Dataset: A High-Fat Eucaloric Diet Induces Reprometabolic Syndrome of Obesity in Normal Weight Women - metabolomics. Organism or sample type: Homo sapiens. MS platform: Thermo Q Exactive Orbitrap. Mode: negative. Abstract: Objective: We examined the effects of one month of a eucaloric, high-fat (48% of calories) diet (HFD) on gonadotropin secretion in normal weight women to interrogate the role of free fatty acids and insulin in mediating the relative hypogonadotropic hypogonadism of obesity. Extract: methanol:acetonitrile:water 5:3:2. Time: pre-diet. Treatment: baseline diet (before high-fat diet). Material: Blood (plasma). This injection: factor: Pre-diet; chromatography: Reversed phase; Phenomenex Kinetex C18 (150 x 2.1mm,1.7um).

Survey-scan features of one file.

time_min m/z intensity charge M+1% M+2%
2.37 408.268 4.2e5 - - -
2.37 135.055 3.8e5 - - -
2.37 164.082 3.6e5 - - -
2.38 211.170 7.3e5 - - -
2.41 199.170 8.6e6 1 13 -
2.41 453.271 9.5e6 1 30 -
2.41 467.287 7.5e6 1 30 -
2.41 470.261 9.8e5 1 27 -
2.41 443.242 8.8e5 - - -
2.41 297.244 5.1e5 1 21 -
2.43 407.265 1.6e6 - - -
2.44 225.186 2.2e6 1 15 -
2.44 455.269 5.3e5 - - -
2.44 469.285 4.4e5 - - -
2.46 239.060 7.6e5 - - -
2.48 106.040 5.6e7 - - -
2.48 124.050 3.4e6 - - -
2.48 122.035 1.6e6 - - -
2.48 119.035 4.8e5 - - -
2.51 681.297 1.9e6 1 39 9
2.51 695.312 1.5e6 1 38 -
2.51 213.186 6.3e5 1 16 -
2.53 277.217 5.9e6 1 21 2
2.54 327.233 2.8e6 1 24 -
2.55 519.391 1.5e6 1 37 -
2.55 525.201 7.8e5 1 35 12
2.55 377.291 6.5e5 - - -
2.56 100.998 9.8e5 - - -
2.58 83.024 9.1e6 - - -
2.63 303.233 4.4e6 1 21 -
2.63 134.893 2.3e6 - - -
2.63 227.201 1.4e7 1 15 1
2.63 557.497 6.6e5 1 34 -
2.64 329.249 7.1e5 1 25 -
2.66 253.217 1.2e7 1 18 1
2.66 583.513 4.6e5 1 39 -
2.66 299.223 3.8e5 1 23 -
2.67 136.890 6.5e5 - - -
2.67 216.853 6.4e5 - - -
2.71 279.233 8.4e7 1 20 2
2.71 609.529 2.9e6 1 41 12
2.71 325.239 2.4e6 1 19 -
2.71 347.221 9.0e5 1 16 -
2.71 375.221 5.9e5 - - -
2.71 559.473 5.8e5 1 33 -
2.71 687.506 5.6e5 1 42 -
2.71 329.249 4.2e5 - - -
2.71 116.923 3.5e5 - - -
2.72 100.998 7.7e5 - - -
2.72 445.333 4.1e5 - - -
2.76 83.024 9.3e6 - - -
2.78 305.249 1.2e6 1 19 -
2.79 241.217 3.4e6 1 16 -
2.82 267.233 1.4e6 1 20 -
2.82 116.924 4.3e5 - - -
2.83 83.024 1.3e7 - - -
2.84 389.310 2.8e7 1 25 3
2.84 375.294 2.8e7 1 23 3
2.84 790.540 2.9e6 1 48 15
2.84 766.540 2.6e6 1 49 13
2.84 774.545 1.9e6 1 53 -
2.84 762.509 1.7e6 1 49 -
2.84 746.514 1.2e6 - - -
2.84 772.529 9.5e5 - - -
2.84 533.406 8.0e5 - - -
2.84 764.523 7.2e5 - - -
2.84 116.923 6.8e5 - - -
2.84 738.509 6.2e5 1 51 12
2.84 788.524 6.0e5 1 49 -
2.84 365.265 5.6e5 - - -
2.84 119.035 4.7e5 - - -
2.86 119.035 5.5e5 - - -
2.86 106.036 5.0e5 - - -
2.86 331.265 4.3e5 - - -
2.88 116.927 8.3e7 - - -
2.88 117.927 9.9e6 1 8 -
2.88 114.933 4.2e6 - - -
2.88 118.926 2.6e6 - - -
2.88 537.416 6.6e5 1 31 -
2.88 121.028 6.5e5 - - -
2.88 773.533 4.4e5 - - -
2.88 533.352 3.6e5 - - -
2.88 107.043 4.5e6 - - -
2.88 123.055 1.8e6 1 6 -
2.88 189.077 8.4e5 - - -
2.89 119.035 4.3e5 - - -
2.91 467.374 7.6e5 1 26 -
2.91 747.517 5.6e5 - - -
2.95 106.036 5.0e5 - - -
2.95 119.035 4.5e5 - - -
2.96 750.545 4.0e5 - - -
2.96 311.169 9.2e5 - - -
2.96 339.200 5.4e5 - - -
2.97 323.220 3.7e5 - - -
2.97 297.153 3.6e5 - - -
2.97 585.529 3.9e6 1 44 10
2.97 100.998 2.0e6 - - -
2.97 351.221 1.2e6 1 18 -
2.98 255.233 9.6e7 1 17 1
2.98 511.473 1.4e6 1 36 -
2.98 149.046 1.1e6 - - -
2.98 162.066 8.5e5 - - -
2.98 202.073 7.9e5 - - -
2.98 165.077 6.5e5 - - -
2.98 240.100 5.2e5 - - -
2.98 160.051 5.0e5 - - -
2.98 187.081 3.6e5 - - -
2.98 301.239 3.5e6 1 19 -
2.98 227.105 9.4e5 - - -
2.98 204.089 5.4e5 - - -
2.98 224.094 4.8e5 - - -
2.98 214.109 3.8e5 - - -
2.99 116.923 5.4e5 - - -
2.99 121.028 4.8e5 - - -
2.99 124.014 4.1e5 - - -
2.99 537.489 7.0e5 1 40 -
3.00 106.040 8.5e7 - - -
3.00 133.051 5.7e6 - - -
3.00 132.055 5.6e6 - - -
3.00 130.040 4.8e6 - - -
3.00 157.051 4.2e6 1 7 -
3.00 92.024 4.1e6 1 5 -
3.00 109.039 4.0e6 1 6 -
3.00 120.055 3.8e6 1 8 5
3.00 118.040 3.7e6 1 7 -
3.00 186.078 3.5e6 - - -
3.00 147.066 3.5e6 1 8 -
3.00 121.051 3.4e6 1 5 -
3.00 159.067 3.1e6 1 11 -
3.00 171.067 3.0e6 - - -
3.00 91.029 2.9e6 1 6 7
3.00 163.062 2.6e6 1 10 -
3.00 136.050 2.2e6 - - -
3.00 225.089 1.9e6 1 13 -
3.00 198.078 1.8e6 1 12 -
3.00 148.051 1.8e6 1 8 -
3.00 161.082 1.7e6 - - -
3.00 144.056 1.6e6 - - -
3.00 110.035 1.6e6 - - -
3.00 173.082 1.6e6 1 11 -
3.00 146.071 1.4e6 - - -
3.00 200.094 1.4e6 - - -
3.00 138.066 1.4e6 1 9 -
3.00 65.013 1.3e6 - - -
3.00 135.066 1.3e6 - - -
3.00 184.062 1.3e6 1 10 -
3.00 175.062 1.2e6 1 10 -
3.00 174.078 1.1e6 - - -
3.00 177.077 1.0e6 - - -
3.00 107.024 1.0e6 - - -
3.00 188.093 9.6e5 1 10 -
3.00 211.073 9.4e5 1 11 -
3.00 148.062 9.3e5 - - -
3.00 201.089 9.0e5 - - -
3.00 96.055 8.9e5 - - -
3.00 160.062 8.9e5 - - -
3.00 95.024 8.7e5 - - -
3.00 210.078 8.7e5 1 15 12
3.00 237.089 8.4e5 - - -
3.00 239.105 8.3e5 - - -
3.00 205.073 8.2e5 - - -
3.00 187.073 7.9e5 - - -
3.00 162.078 7.4e5 - - -
3.00 80.024 7.3e5 - - -
3.00 183.067 7.3e5 - - -
3.00 266.116 6.6e5 - - -
3.00 156.056 6.3e5 - - -
3.00 216.089 6.2e5 - - -
3.00 142.040 6.1e5 - - -
3.00 121.039 5.9e5 - - -
3.00 187.062 5.9e5 - - -
3.00 190.073 5.9e5 - - -
3.00 164.046 5.8e5 - - -
3.00 119.035 5.6e5 - - -
3.00 158.071 5.4e5 - - -
3.00 191.057 5.4e5 - - -
3.00 214.073 5.1e5 - - -
3.00 243.100 5.0e5 - - -
3.00 84.027 4.6e5 - - -
3.00 264.100 4.5e5 - - -
3.00 176.093 4.4e5 - - -
3.00 215.105 4.3e5 - - -
3.00 229.084 4.3e5 - - -
3.00 251.105 4.2e5 - - -
3.00 228.100 4.2e5 - - -
3.00 149.082 4.1e5 - - -
3.00 201.078 3.9e5 - - -
3.00 176.057 3.7e5 - - -
3.00 254.116 3.7e5 - - -
3.00 228.089 3.7e5 - - -
3.00 191.093 3.7e5 - - -
3.00 212.094 1.1e6 1 11 18
3.00 82.040 9.4e5 - - -
3.00 94.040 4.2e5 - - -
3.00 67.029 4.1e5 - - -
3.00 241.121 3.7e5 - - -
3.01 281.249 1.1e8 1 19 2
3.01 611.544 5.0e6 1 46 11
3.01 327.254 4.8e6 1 21 -
3.01 563.505 2.0e6 1 39 -
